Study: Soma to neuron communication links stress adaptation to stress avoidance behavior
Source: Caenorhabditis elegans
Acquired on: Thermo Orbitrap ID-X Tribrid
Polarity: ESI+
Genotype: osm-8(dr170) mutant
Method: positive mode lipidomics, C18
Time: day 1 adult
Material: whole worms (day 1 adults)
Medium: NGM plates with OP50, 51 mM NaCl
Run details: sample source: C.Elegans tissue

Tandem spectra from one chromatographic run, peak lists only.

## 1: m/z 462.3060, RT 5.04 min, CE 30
59.060|39
74.096|36
88.112|100
101.938|33
108.057|32
124.864|34
228.242|31
350.853|29
425.798|33

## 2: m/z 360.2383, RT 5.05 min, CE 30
88.112|100
135.121|38
238.885|41

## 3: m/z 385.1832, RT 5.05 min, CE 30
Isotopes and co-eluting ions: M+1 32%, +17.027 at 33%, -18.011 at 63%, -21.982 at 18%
53.981|83
59.060|80
88.112|100
93.094|92
152.834|84
169.087|82

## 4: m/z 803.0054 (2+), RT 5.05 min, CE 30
184.052|5
184.073|100
185.077|10
186.078|4
216.124|8
258.170|8
284.188|4
298.203|5
301.142|4
413.267|26
595.399|3
768.457|4
784.555|4
803.007|12

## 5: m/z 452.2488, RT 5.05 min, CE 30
88.112|82
89.060|100
101.059|75
133.086|84
209.870|75
260.323|85

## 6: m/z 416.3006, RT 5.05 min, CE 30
88.112|100
94.130|31
109.917|34
119.085|46
120.088|32
148.940|31

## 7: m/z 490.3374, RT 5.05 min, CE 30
59.060|44
63.013|34
88.112|100
100.112|36
113.059|31
241.087|30
441.723|30

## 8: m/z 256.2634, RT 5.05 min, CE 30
50.594|13
93.209|14
214.213|13
256.262|100

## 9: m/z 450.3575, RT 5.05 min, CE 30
59.060|90
60.081|100
88.112|98
97.065|35
221.066|28

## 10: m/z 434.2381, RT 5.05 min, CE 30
88.112|100
97.065|46
103.965|40
113.060|44
149.023|54
183.874|38
282.767|40

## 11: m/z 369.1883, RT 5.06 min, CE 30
64.882|100
73.891|92
87.884|94
184.211|88
251.120|86

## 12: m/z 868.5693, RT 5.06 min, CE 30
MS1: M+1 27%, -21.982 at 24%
104.107|3
184.052|4
184.073|100
868.571|6

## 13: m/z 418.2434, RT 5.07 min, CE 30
59.060|42
88.112|100
97.065|46
120.082|38
283.992|35

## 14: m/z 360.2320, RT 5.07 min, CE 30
88.112|100
99.044|51
111.081|51
148.954|43
207.036|52
360.233|85

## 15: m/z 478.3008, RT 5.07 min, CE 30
59.061|3
88.112|100
99.044|3
358.087|3

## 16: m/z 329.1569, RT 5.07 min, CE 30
54.031|62
244.081|53
255.120|79
329.157|100

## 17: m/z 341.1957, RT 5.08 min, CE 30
209.079|100
288.849|49
298.917|46

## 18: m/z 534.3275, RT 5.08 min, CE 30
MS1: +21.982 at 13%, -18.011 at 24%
66.510|66
69.225|64
88.112|100
106.620|75
109.525|68
123.854|62
333.528|68
387.937|71

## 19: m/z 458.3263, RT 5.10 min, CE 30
57.070|88
88.112|100
97.875|34
102.128|46
301.180|56
444.700|32
448.357|35

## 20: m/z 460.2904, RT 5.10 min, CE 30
59.060|64
88.112|51
102.128|60
119.085|100
150.106|42
255.121|42
293.134|39

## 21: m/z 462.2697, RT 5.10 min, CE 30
59.060|47
78.030|33
88.112|100
97.065|44
99.044|48
101.060|43
410.398|35

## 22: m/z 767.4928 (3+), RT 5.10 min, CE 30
166.159|16
184.073|56
202.107|37
216.122|49
284.186|14
285.179|15
298.200|10
325.723|14
375.771|10
467.330|9
476.318|21
476.817|12
485.284|13
517.859|11
533.336|12
567.365|10
675.424|9
695.456|14
695.793|12
767.497|100
850.539|10
1001.639|18
1002.137|12
1058.153|14
1058.644|12
1059.148|15
1152.747|10
2154.164|10

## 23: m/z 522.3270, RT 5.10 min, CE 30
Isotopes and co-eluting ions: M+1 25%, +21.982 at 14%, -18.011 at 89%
59.060|82
88.112|86
97.065|100
239.314|67
314.415|70
408.574|67

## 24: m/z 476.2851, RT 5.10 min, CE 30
59.061|74
88.112|100
111.080|49
175.025|46
419.886|43

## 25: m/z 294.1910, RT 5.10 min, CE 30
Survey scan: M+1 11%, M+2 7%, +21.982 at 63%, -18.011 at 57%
60.974|83
116.096|83
122.849|76
265.969|100

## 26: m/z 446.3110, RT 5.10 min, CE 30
59.060|51
88.112|100
102.128|44
298.941|35

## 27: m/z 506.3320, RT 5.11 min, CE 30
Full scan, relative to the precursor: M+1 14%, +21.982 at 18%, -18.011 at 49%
78.928|35
88.112|100
99.044|55
205.862|37
217.865|35
454.156|37

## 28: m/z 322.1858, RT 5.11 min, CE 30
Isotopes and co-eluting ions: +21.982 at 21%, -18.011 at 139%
58.649|85
59.863|79
60.521|79
82.843|90
91.115|86
124.069|100
271.455|96

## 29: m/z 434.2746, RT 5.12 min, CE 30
54.919|33
88.112|100
100.899|38
320.341|40

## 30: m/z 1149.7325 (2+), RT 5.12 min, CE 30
166.158|16
202.107|17
216.122|44
217.127|7
284.185|13
285.181|17
298.201|17
385.270|14
485.287|15
499.300|14
668.459|7
759.504|8
768.467|7
817.018|8
858.062|6
942.121|9
942.624|6
1043.182|12
1149.741|100
1151.235|11
1151.731|9
1434.877|8
1832.111|8
1833.119|8
2001.281|6
2002.246|10
2115.351|8
2116.282|14

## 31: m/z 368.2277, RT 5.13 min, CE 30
97.064|84
114.046|82
128.994|88
209.081|96
275.022|87
312.892|100

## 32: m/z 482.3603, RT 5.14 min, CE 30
62.060|89
75.044|89
88.112|46
89.060|93
99.044|44
124.016|35
133.086|100
135.078|39
169.087|40
200.847|36
255.284|39
283.175|57
348.354|44

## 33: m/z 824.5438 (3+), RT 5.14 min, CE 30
184.052|3
184.073|100
202.109|4
723.483|3
824.535|11

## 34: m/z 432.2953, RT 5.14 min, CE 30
59.060|19
88.112|71
159.065|100
355.286|53

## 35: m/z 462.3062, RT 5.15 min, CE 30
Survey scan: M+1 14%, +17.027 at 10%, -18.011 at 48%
59.060|63
88.112|100
100.051|35
102.127|44
279.753|37

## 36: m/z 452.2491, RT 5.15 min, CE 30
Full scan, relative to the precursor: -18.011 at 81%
66.243|64
68.111|67
89.060|100
101.845|65
118.667|59
133.086|84
164.595|67
239.147|80
264.675|66

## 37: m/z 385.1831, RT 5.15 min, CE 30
59.060|63
86.075|64
88.112|69
97.065|100
100.084|65
109.065|94

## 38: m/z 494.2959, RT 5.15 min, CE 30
81.070|77
102.127|100
107.874|68
135.009|78
280.949|70

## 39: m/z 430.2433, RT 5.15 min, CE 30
56.356|32
88.112|100
117.428|29
417.705|31

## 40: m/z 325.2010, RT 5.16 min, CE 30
123.080|100
154.940|75
160.059|69
179.204|62

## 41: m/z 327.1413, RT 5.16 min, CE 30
83.044|93
88.112|100
95.086|96
119.850|86
131.882|79
278.142|77

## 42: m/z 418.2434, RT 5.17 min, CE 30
59.060|42
88.112|100
97.064|35
101.060|36
180.102|33
306.959|32
385.111|32
402.447|27

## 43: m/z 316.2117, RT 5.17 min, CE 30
64.026|45
88.112|60
111.044|84
122.007|40
216.122|52
316.215|100

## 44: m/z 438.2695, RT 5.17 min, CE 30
149.024|47
177.114|43
184.842|41
239.149|100
377.090|33

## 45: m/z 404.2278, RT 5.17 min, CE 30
58.385|27
69.083|27
78.212|27
88.112|100
98.710|29
108.527|28

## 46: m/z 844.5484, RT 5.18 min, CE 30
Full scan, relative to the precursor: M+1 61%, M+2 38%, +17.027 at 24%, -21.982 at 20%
184.073|100

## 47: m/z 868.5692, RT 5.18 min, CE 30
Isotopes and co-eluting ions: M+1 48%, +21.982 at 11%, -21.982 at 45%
184.052|5
184.073|100
868.565|4

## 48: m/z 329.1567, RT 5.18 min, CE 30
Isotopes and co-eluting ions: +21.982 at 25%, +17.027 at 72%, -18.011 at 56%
87.689|81
130.246|82
144.890|78
329.158|100

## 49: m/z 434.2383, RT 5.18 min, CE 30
59.060|30
66.886|27
74.096|62
76.049|30
88.112|100
97.065|33
144.153|31

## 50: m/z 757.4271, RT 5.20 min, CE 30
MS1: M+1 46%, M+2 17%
119.086|11
171.910|7
184.073|100
263.717|7
265.255|8
269.007|8
273.862|10
301.033|8
386.435|7
430.401|8
616.489|15

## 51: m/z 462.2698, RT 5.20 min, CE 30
88.112|100
101.059|35
105.574|29
120.038|28
